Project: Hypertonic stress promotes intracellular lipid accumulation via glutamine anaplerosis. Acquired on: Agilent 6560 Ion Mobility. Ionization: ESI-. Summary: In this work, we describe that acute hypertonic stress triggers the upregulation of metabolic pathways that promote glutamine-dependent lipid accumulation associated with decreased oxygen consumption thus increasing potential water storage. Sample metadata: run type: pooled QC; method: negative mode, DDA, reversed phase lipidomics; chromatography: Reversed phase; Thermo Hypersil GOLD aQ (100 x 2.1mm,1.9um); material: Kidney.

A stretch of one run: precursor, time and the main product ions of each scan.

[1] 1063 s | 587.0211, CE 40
#1 153.994 : 92
#2 197.004 : 100
#3 253.005 : 61
#4 263.994 : 63
#5 288.992 : 50
#6 290.987 : 53
#7 314.987 : 68
#8 325.980 : 70
#9 327.000 : 90
#10 352.982 : 71
#11 354.984 : 52
#12 362.024 : 45
#13 397.008 : 46
#14 418.979 : 85

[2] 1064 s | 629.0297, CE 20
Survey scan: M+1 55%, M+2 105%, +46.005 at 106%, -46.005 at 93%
#1 112.987 : 92
#2 198.983 : 76
#3 273.127 : 73
#4 297.004 : 68
#5 372.988 : 69
#6 404.011 : 71
#7 404.971 : 78
#8 410.004 : 80
#9 425.004 : 93
#10 444.992 : 84
#11 464.978 : 66
#12 468.973 : 100
#13 485.000 : 68
#14 489.020 : 81

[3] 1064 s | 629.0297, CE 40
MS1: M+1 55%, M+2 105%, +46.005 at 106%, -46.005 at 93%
#1 120.989 : 92
#2 130.991 : 88
#3 142.991 : 73
#4 146.984 : 82
#5 204.989 : 79
#6 223.008 : 58
#7 255.002 : 67
#8 285.009 : 100
#9 300.986 : 77
#10 301.025 : 76
#11 341.094 : 91
#12 374.987 : 60
#13 398.980 : 64
#14 428.989 : 78

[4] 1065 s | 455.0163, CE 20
#1 110.986 : 82
#2 253.216 : 40
#3 260.977 : 59
#4 269.018 : 45
#5 283.999 : 37
#6 290.985 : 100
#7 298.990 : 47
#8 306.982 : 44
#9 311.992 : 43
#10 317.995 : 84
#11 330.991 : 45
#12 378.938 : 39
#13 393.266 : 77
#14 415.004 : 58

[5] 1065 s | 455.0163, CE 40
#1 154.990 : 100
#2 167.997 : 61
#3 176.995 : 34
#4 187.003 : 54
#5 212.997 : 39
#6 222.999 : 75
#7 226.999 : 53
#8 231.002 : 36
#9 240.977 : 47
#10 246.997 : 53
#11 250.991 : 77
#12 310.996 : 37
#13 357.042 : 37
#14 383.684 : 72

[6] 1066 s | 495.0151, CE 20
#1 124.971 : 98
#2 137.059 : 100
#3 171.003 : 69
#4 186.974 : 66
#5 200.031 : 98
#6 232.994 : 94
#7 269.000 : 85
#8 311.990 : 97
#9 323.219 : 69
#10 366.041 : 69
#11 373.304 : 69
#12 414.970 : 89
#13 414.987 : 73
#14 477.413 : 80

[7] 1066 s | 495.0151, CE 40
#1 128.977 : 77
#2 154.989 : 29
#3 181.841 : 37
#4 196.983 : 42
#5 204.989 : 44
#6 240.989 : 43
#7 252.990 : 100
#8 262.979 : 38
#9 280.977 : 34
#10 283.000 : 61
#11 291.005 : 34
#12 318.976 : 53
#13 335.995 : 32
#14 477.432 : 38

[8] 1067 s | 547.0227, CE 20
#1 249.003 : 62
#2 255.009 : 100
#3 257.138 : 89
#4 272.979 : 63
#5 274.988 : 72
#6 313.008 : 63
#7 335.979 : 93
#8 356.981 : 83
#9 357.010 : 79
#10 358.977 : 76
#11 380.994 : 67
#12 384.990 : 71
#13 387.017 : 65
#14 396.966 : 54

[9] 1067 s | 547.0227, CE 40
#1 127.036 : 62
#2 127.075 : 45
#3 172.995 : 48
#4 180.987 : 55
#5 217.007 : 66
#6 262.990 : 46
#7 269.000 : 53
#8 276.989 : 47
#9 290.982 : 100
#10 294.987 : 53
#11 305.000 : 46
#12 323.010 : 53
#13 330.978 : 80
#14 342.982 : 85

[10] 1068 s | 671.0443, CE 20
#1 201.008 : 75
#2 264.984 : 67
#3 357.006 : 89
#4 458.036 : 75
#5 478.989 : 60
#6 479.020 : 59
#7 497.995 : 62
#8 512.965 : 82
#9 517.011 : 67
#10 547.000 : 91
#11 548.033 : 71
#12 565.137 : 100
#13 567.021 : 76
#14 626.992 : 68

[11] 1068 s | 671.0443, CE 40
#1 100.002 : 47
#2 144.993 : 56
#3 197.008 : 59
#4 218.991 : 60
#5 228.990 : 39
#6 305.039 : 38
#7 330.009 : 45
#8 374.983 : 48
#9 381.163 : 100
#10 387.013 : 61
#11 414.986 : 40
#12 415.016 : 54
#13 426.980 : 40
#14 458.964 : 49

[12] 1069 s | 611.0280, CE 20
#1 112.984 : 78
#2 113.058 : 75
#3 125.093 : 97
#4 248.999 : 76
#5 278.984 : 82
#6 347.010 : 95
#7 352.976 : 99
#8 402.040 : 77
#9 408.969 : 99
#10 425.002 : 97
#11 435.007 : 94
#12 445.010 : 76
#13 468.021 : 93
#14 491.074 : 100

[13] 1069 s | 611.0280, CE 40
#1 101.025 : 100
#2 118.990 : 93
#3 125.096 : 96
#4 130.990 : 99
#5 245.985 : 66
#6 252.995 : 61
#7 329.982 : 57
#8 403.001 : 64
#9 414.982 : 62
#10 427.001 : 91
#11 467.020 : 56
#12 470.991 : 62
#13 523.403 : 71
#14 549.483 : 78

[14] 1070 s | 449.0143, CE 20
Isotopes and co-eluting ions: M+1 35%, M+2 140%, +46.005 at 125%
#1 182.113 : 51
#2 210.984 : 58
#3 217.008 : 51
#4 221.016 : 44
#5 232.990 : 48
#6 247.003 : 51
#7 278.984 : 100
#8 280.987 : 43
#9 288.991 : 45
#10 325.006 : 74
#11 361.977 : 44
#12 365.968 : 50
#13 368.984 : 76
#14 429.038 : 58

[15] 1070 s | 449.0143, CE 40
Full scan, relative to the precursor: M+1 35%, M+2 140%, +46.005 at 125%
#1 116.995 : 100
#2 125.002 : 84
#3 159.044 : 99
#4 198.987 : 61
#5 199.018 : 42
#6 245.002 : 58
#7 252.989 : 87
#8 253.007 : 50
#9 255.045 : 61
#10 264.987 : 75
#11 265.014 : 74
#12 265.988 : 61
#13 290.982 : 66
#14 336.004 : 78

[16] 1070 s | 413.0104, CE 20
#1 137.000 : 41
#2 180.081 : 44
#3 187.000 : 58
#4 202.974 : 74
#5 229.065 : 48
#6 234.976 : 84
#7 244.977 : 62
#8 266.996 : 100
#9 268.978 : 48
#10 295.220 : 75
#11 312.994 : 58
#12 333.036 : 47
#13 367.138 : 38
#14 372.979 : 83

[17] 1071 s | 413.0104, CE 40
#1 103.884 : 4
#2 135.007 : 36
#3 138.915 : 7
#4 154.988 : 34
#5 155.151 : 12
#6 158.059 : 6
#7 226.990 : 52
#8 235.294 : 27
#9 256.991 : 100
#10 264.973 : 18
#11 265.108 : 4
#12 266.978 : 13
#13 301.808 : 4
#14 384.774 : 8

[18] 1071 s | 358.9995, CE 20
#1 113.059 : 60
#2 116.994 : 79
#3 148.123 : 14
#4 163.002 : 67
#5 202.988 : 18
#6 204.982 : 24
#7 211.134 : 48
#8 233.000 : 66
#9 254.988 : 12
#10 256.978 : 15
#11 274.992 : 23
#12 278.994 : 100
#13 288.991 : 49
#14 297.260 : 16

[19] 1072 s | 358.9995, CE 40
#1 116.992 : 56
#2 125.098 : 33
#3 127.011 : 76
#4 127.110 : 16
#5 141.158 : 8
#6 166.986 : 100
#7 179.009 : 14
#8 182.102 : 9
#9 243.996 : 98
#10 244.093 : 6
#11 254.984 : 13
#12 282.947 : 39
#13 318.150 : 11
#14 319.074 : 11

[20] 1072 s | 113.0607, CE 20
#1 108.930 : 100
#2 110.118 : 51

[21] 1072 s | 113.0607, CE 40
#1 102.886 : 84
#2 105.124 : 100
#3 110.675 : 100

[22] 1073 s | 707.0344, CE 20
#1 148.997 : 82
#2 226.979 : 86
#3 229.001 : 71
#4 260.995 : 90
#5 282.008 : 67
#6 403.042 : 65
#7 435.038 : 77
#8 480.991 : 67
#9 517.026 : 74
#10 543.025 : 72
#11 545.002 : 66
#12 555.066 : 92
#13 567.076 : 74
#14 687.041 : 100

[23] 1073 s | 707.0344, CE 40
#1 248.992 : 30
#2 272.975 : 55
#3 282.253 : 100
#4 374.014 : 49
#5 383.044 : 29
#6 397.009 : 29
#7 405.007 : 36
#8 422.989 : 29
#9 432.979 : 37
#10 456.989 : 49
#11 479.031 : 29
#12 490.991 : 43
#13 562.996 : 29
#14 660.702 : 40

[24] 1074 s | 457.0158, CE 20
#1 111.007 : 66
#2 199.006 : 100
#3 207.175 : 35
#4 232.998 : 62
#5 253.109 : 34
#6 270.988 : 41
#7 284.975 : 79
#8 290.995 : 46
#9 337.007 : 79
#10 353.034 : 32
#11 356.973 : 65
#12 356.992 : 44
#13 397.264 : 49
#14 439.304 : 77

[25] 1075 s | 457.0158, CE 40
#1 121.031 : 75
#2 140.993 : 21
#3 144.989 : 21
#4 167.104 : 100
#5 178.993 : 72
#6 195.004 : 99
#7 202.993 : 67
#8 208.800 : 27
#9 223.208 : 39
#10 252.988 : 29
#11 264.995 : 38
#12 284.989 : 54
#13 332.978 : 39
#14 348.973 : 32

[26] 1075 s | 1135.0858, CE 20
#1 170.986 : 51
#2 279.007 : 31
#3 298.970 : 45
#4 417.245 : 36
#5 477.990 : 40
#6 572.007 : 48
#7 598.024 : 53
#8 1044.040 : 45
#9 1075.259 : 44
#10 1097.044 : 59
#11 1115.099 : 37
#12 1117.000 : 45
#13 1117.064 : 38
#14 1135.076 : 100

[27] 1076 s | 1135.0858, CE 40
#1 178.991 : 89
#2 219.982 : 75
#3 333.401 : 100
#4 430.975 : 67
#5 469.996 : 80
#6 493.021 : 56
#7 569.067 : 55
#8 572.995 : 68
#9 584.950 : 92
#10 739.031 : 69
#11 880.996 : 61
#12 949.069 : 58
#13 974.968 : 51
#14 1071.036 : 51

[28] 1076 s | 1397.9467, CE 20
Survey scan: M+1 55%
#1 213.943 : 7
#2 413.988 : 5
#3 441.028 : 9
#4 708.002 : 6
#5 765.008 : 9
#6 980.949 : 5
#7 1097.062 : 5
#8 1258.016 : 6
#9 1260.500 : 6
#10 1338.497 : 6
#11 1359.073 : 6
#12 1362.179 : 6
#13 1366.213 : 5
#14 1397.942 : 100

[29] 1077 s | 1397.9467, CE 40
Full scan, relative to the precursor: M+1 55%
#1 187.100 : 8
#2 253.217 : 10
#3 279.231 : 8
#4 353.228 : 12
#5 394.980 : 8
#6 417.237 : 9
#7 501.268 : 9
#8 643.425 : 9
#9 650.000 : 12
#10 697.473 : 8
#11 713.992 : 14
#12 1093.692 : 9
#13 1248.407 : 14
#14 1397.944 : 100

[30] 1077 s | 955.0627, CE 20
#1 112.985 : 100
#2 384.992 : 76
#3 513.006 : 50
#4 579.023 : 41
#5 623.013 : 61
#6 628.979 : 55
#7 651.018 : 54
#8 731.016 : 45
#9 821.829 : 41
#10 857.062 : 54
#11 881.275 : 53
#12 915.037 : 92
#13 915.073 : 56
#14 938.732 : 40
